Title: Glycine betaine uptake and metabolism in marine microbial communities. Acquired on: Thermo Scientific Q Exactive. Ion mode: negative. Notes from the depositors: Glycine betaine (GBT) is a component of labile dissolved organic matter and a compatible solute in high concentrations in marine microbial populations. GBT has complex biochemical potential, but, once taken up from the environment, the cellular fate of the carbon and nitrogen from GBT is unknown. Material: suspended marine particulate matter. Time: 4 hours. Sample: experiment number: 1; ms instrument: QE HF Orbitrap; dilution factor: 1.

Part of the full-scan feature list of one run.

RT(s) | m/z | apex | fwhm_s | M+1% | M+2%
898 | 207.9530 | 9.0e4 | 11 | - | -
900 | 117.0182 | 1.7e5 | 26 | - | -
900 | 114.0185 | 1.2e5 | 43 | - | -
901 | 105.0447 | 4.1e5 | 21 | - | -
901 | 68.0130 | 4.1e5 | 18 | - | -
901 | 171.0669 | 3.6e5 | 20 | - | -
901 | 134.0350 | 3.5e5 | 17 | - | -
901 | 150.0664 | 3.4e5 | 12 | - | -
901 | 111.0553 | 2.5e5 | 10 | - | -
901 | 189.0776 | 2.2e5 | 19 | - | -
901 | 110.0348 | 1.9e5 | 18 | - | -
901 | 240.8707 | 1.7e5 | 14 | - | -
901 | 160.0509 | 1.5e5 | 10 | - | -
901 | 202.0731 | 1.5e5 | 10 | - | -
901 | 96.0556 | 1.2e5 | 13 | - | -
901 | 87.0076 | 1.2e5 | 25 | - | -
901 | 137.0348 | 1.2e5 | 14 | - | -
901 | 232.9240 | 1.1e5 | 8 | - | -
901 | 237.8709 | 9.7e4 | 9 | - | -
901 | 314.8815 | 9.0e4 | 9 | - | -
901 | 146.0241 | 8.8e4 | 7 | - | -
902 | 288.9582 | 8.3e4 | 10 | - | -
903 | 65.0134 | 5.1e5 | 10 | - | -
903 | 238.8700 | 1.1e5 | 7 | - | -
905 | 60.8696 | 6.5e5 | 6 | - | -
905 | 61.0040 | 2.6e5 | 46 | - | -
905 | 61.0266 | 2.4e5 | 19 | - | -
905 | 228.0045 | 1.6e5 | 23 | - | -
905 | 87.0188 | 1.3e5 | 11 | - | -
907 | 114.9351 | 1.8e5 | 26 | - | -
907 | 112.9981 | 1.1e5 | 11 | - | -
909 | 61.0170 | 2.6e5 | 5 | - | -
910 | 60.9742 | 2.1e5 | 10 | - | -
910 | 191.9752 | 1.1e5 | 32 | - | -
911 | 92.0494 | 1.4e5 | 9 | - | -
913 | 314.8818 | 1.3e5 | 7 | - | -
914 | 60.9801 | 3.5e5 | 13 | - | -
914 | 199.1697 | 8.7e4 | 12 | - | -
916 | 136.9390 | 1.3e5 | 8 | - | -
916 | 138.0187 | 1.3e5 | 19 | - | -
916 | 348.8699 | 9.0e4 | 5 | - | -
917 | 61.0170 | 2.1e5 | 11 | - | -
917 | 228.0009 | 1.9e5 | 21 | - | -
917 | 61.9913 | 1.3e5 | 11 | - | -
918 | 213.0732 | 1.4e5 | 14 | - | -
918 | 101.0233 | 1.0e5 | 30 | - | -
918 | 141.0005 | 8.6e4 | 25 | - | -
919 | 121.0396 | 1.0e5 | 8 | - | -
920 | 145.0511 | 6.1e5 | 8 | - | -
920 | 92.0242 | 4.2e5 | 5 | - | -
920 | 74.0235 | 1.8e5 | 40 | - | -
920 | 108.0192 | 1.7e5 | 6 | - | -
920 | 138.0663 | 1.4e5 | 12 | - | -
920 | 198.0779 | 1.3e5 | 6 | - | -
920 | 274.9095 | 1.1e5 | 7 | - | -
920 | 87.0188 | 7.2e4 | 7 | - | -
921 | 245.9139 | 1.5e5 | 14 | - | -
921 | 203.9284 | 1.1e5 | 11 | - | -
921 | 125.0345 | 1.0e5 | 19 | - | -
921 | 96.0079 | 8.2e4 | 5 | - | -
922 | 61.0044 | 2.5e5 | 31 | - | -
922 | 61.0272 | 2.5e5 | 16 | - | -
922 | 87.0076 | 1.8e5 | 6 | - | -
922 | 144.0557 | 1.3e5 | 10 | - | -
922 | 112.9846 | 8.0e4 | 9 | - | -
923 | 75.9934 | 4.7e5 | 59 | - | -
924 | 149.0459 | 1.6e5 | 11 | - | -
924 | 184.9374 | 1.0e5 | 14 | - | -
924 | 173.0825 | 8.5e4 | 10 | - | -
924 | 265.9104 | 1.8e5 | 23 | - | -
924 | 280.9057 | 1.7e5 | 56 | - | -
925 | 214.9335 | 1.6e5 | 36 | - | -
926 | 80.0106 | 1.1e5 | 8 | - | -
927 | 80.9156 | 1.2e5 | 21 | - | -
928 | 191.9752 | 1.4e5 | 17 | - | -
929 | 146.0237 | 1.2e5 | 20 | - | -
930 | 78.9177 | 1.2e5 | 7 | - | -
930 | 199.1699 | 1.1e5 | 24 | - | -
931 | 125.8990 | 1.2e5 | 44 | - | -
931 | 232.9241 | 1.0e5 | 18 | - | -
931 | 149.9619 | 7.9e4 | 11 | - | -
933 | 61.0097 | 1.4e5 | 6 | - | -
935 | 171.1383 | 1.6e5 | 18 | - | -
935 | 117.0183 | 1.4e5 | 17 | - | -
936 | 138.0187 | 1.0e5 | 8 | - | -
937 | 80.0105 | 1.7e5 | 12 | - | -
937 | 92.0494 | 1.3e5 | 33 | - | -
938 | 138.0663 | 1.8e5 | 13 | - | -
938 | 245.9139 | 1.1e5 | 7 | - | -
938 | 174.9405 | 9.5e4 | 7 | - | -
939 | 274.9095 | 1.4e5 | 15 | - | -
939 | 103.9978 | 1.3e5 | 15 | - | -
939 | 203.9284 | 1.1e5 | 9 | - | -
939 | 150.9585 | 1.0e5 | 32 | - | -
939 | 230.9672 | 8.5e4 | 6 | - | -
940 | 99.9246 | 2.5e5 | 16 | - | -
940 | 184.9374 | 9.9e4 | 7 | - | -
941 | 162.0666 | 2.7e5 | 14 | - | -
941 | 147.0668 | 2.2e5 | 26 | - | -
941 | 210.0591 | 1.9e5 | 26 | - | -
941 | 95.0239 | 1.9e5 | 28 | - | -
941 | 121.0397 | 1.4e5 | 7 | - | -
941 | 198.0780 | 1.2e5 | 14 | - | -
941 | 114.0185 | 1.2e5 | 34 | - | -
941 | 144.0558 | 1.2e5 | 9 | - | -
941 | 173.0461 | 1.1e5 | 11 | - | -
942 | 145.0510 | 6.3e5 | 7 | - | -
942 | 175.0618 | 3.0e5 | 7 | - | -
942 | 117.9276 | 2.9e5 | 11 | - | -
942 | 249.9702 | 1.9e5 | 4 | - | -
942 | 74.0235 | 1.5e5 | 7 | - | -
942 | 208.9495 | 1.5e5 | 35 | - | -
942 | 111.0553 | 1.3e5 | 19 | - | -
942 | 241.9231 | 1.2e5 | 6 | - | -
943 | 65.0133 | 6.2e5 | 5 | - | -
943 | 68.0130 | 4.6e5 | 7 | - | -
943 | 131.0354 | 4.3e5 | 13 | - | -
943 | 122.0349 | 3.6e5 | 7 | - | -
943 | 172.9761 | 2.9e5 | 117 | - | -
943 | 110.0349 | 2.3e5 | 9 | - | -
943 | 124.0506 | 1.6e5 | 42 | - | -
943 | 87.0188 | 1.1e5 | 9 | - | -
944 | 315.8839 | 1.7e5 | 7 | - | -
945 | 177.0774 | 1.7e5 | 12 | - | -
946 | 143.9147 | 2.5e5 | 18 | - | -
946 | 80.9156 | 1.0e5 | 11 | - | -
947 | 60.9785 | 2.9e5 | 10 | - | -
950 | 96.0556 | 7.9e4 | 7 | - | -
951 | 256.9467 | 2.3e5 | 30 | - | -
952 | 147.0668 | 1.7e5 | 5 | - | -
952 | 80.0105 | 1.1e5 | 13 | - | -
952 | 88.0028 | 9.7e4 | 19 | - | -
952 | 262.9019 | 9.6e4 | 7 | - | -
952 | 216.0890 | 8.3e4 | 7 | - | -
952 | 61.0170 | 2.4e5 | 5 | - | -
952 | 63.9995 | 1.2e5 | 9 | - | -
953 | 227.9985 | 2.0e5 | 35 | - | -
953 | 98.9656 | 1.3e5 | 39 | - | -
953 | 162.0666 | 1.0e5 | 7 | - | -
954 | 191.9751 | 1.6e5 | 23 | - | -
954 | 222.9297 | 1.3e5 | 54 | - | -
954 | 116.9334 | 1.1e5 | 21 | - | -
954 | 100.0393 | 9.1e4 | 8 | - | -
955 | 253.9025 | 1.4e5 | 38 | - | -
955 | 249.9703 | 1.2e5 | 10 | - | -
955 | 187.0619 | 1.2e5 | 9 | - | -
957 | 165.0186 | 4.3e5 | 16 | - | -
957 | 60.9572 | 2.0e5 | 7 | - | -
957 | 60.9669 | 1.6e5 | 7 | - | -
957 | 171.1384 | 1.1e5 | 8 | - | -
958 | 114.9351 | 2.1e5 | 23 | - | -
959 | 209.0088 | 5.9e5 | 12 | - | -
959 | 61.0052 | 2.0e5 | 10 | - | -
960 | 166.0535 | 1.1e5 | 8 | - | -
962 | 125.8989 | 1.1e5 | 24 | - | -
963 | 245.9138 | 1.7e5 | 27 | - | -
965 | 272.9243 | 2.3e5 | 21 | - | -
965 | 61.0043 | 2.1e5 | 17 | - | -
965 | 61.9981 | 2.0e5 | 12 | - | -
965 | 283.6371 | 8.1e4 | 7 | - | -
966 | 228.0006 | 2.1e5 | 40 | - | -
966 | 61.0066 | 1.5e5 | 7 | - | -
966 | 80.9156 | 1.0e5 | 20 | - | -
966 | 99.9246 | 9.6e4 | 7 | - | -
969 | 256.2365 | 1.0e5 | 7 | - | -
969 | 117.9276 | 8.9e4 | 8 | - | -
970 | 90.0086 | 2.0e5 | 14 | - | -
970 | 121.0396 | 1.9e5 | 15 | - | -
970 | 137.0347 | 1.1e5 | 8 | - | -
970 | 222.9145 | 1.0e5 | 15 | - | -
971 | 105.0447 | 3.2e5 | 7 | - | -
971 | 134.9809 | 2.6e5 | 19 | - | -
971 | 133.0397 | 1.4e5 | 6 | - | -
972 | 68.0130 | 6.6e5 | 10 | - | -
972 | 66.0085 | 4.5e5 | 8 | - | -
972 | 82.0398 | 4.3e5 | 8 | - | -
972 | 138.0663 | 2.6e5 | 16 | - | -
972 | 97.0396 | 1.5e5 | 16 | - | -
972 | 146.0350 | 1.2e5 | 10 | - | -
972 | 119.0241 | 1.0e5 | 9 | - | -
973 | 108.0192 | 2.6e5 | 12 | - | -
973 | 172.0622 | 1.1e5 | 7 | - | -
975 | 60.8697 | 6.4e5 | 11 | - | -
975 | 82.0286 | 4.4e5 | 18 | - | -
975 | 114.0185 | 2.3e5 | 32 | - | -
975 | 60.9668 | 1.7e5 | 9 | - | -
975 | 184.9374 | 1.2e5 | 21 | - | -
975 | 103.9978 | 1.1e5 | 17 | - | -
976 | 96.0080 | 9.3e4 | 10 | - | -
977 | 61.0036 | 3.3e5 | 14 | - | -
978 | 203.9285 | 1.3e5 | 31 | - | -
979 | 150.9585 | 9.7e4 | 7 | - | -
980 | 92.0242 | 6.9e5 | 5 | - | -
980 | 136.0506 | 6.9e5 | 5 | - | -
980 | 121.0509 | 6.3e5 | 5 | - | -
980 | 157.0511 | 6.1e5 | 5 | - | -
980 | 122.0349 | 5.7e5 | 5 | - | -
980 | 171.0669 | 5.5e5 | 5 | - | -
980 | 118.0400 | 5.5e5 | 13 | - | -
980 | 159.0668 | 5.4e5 | 5 | - | -
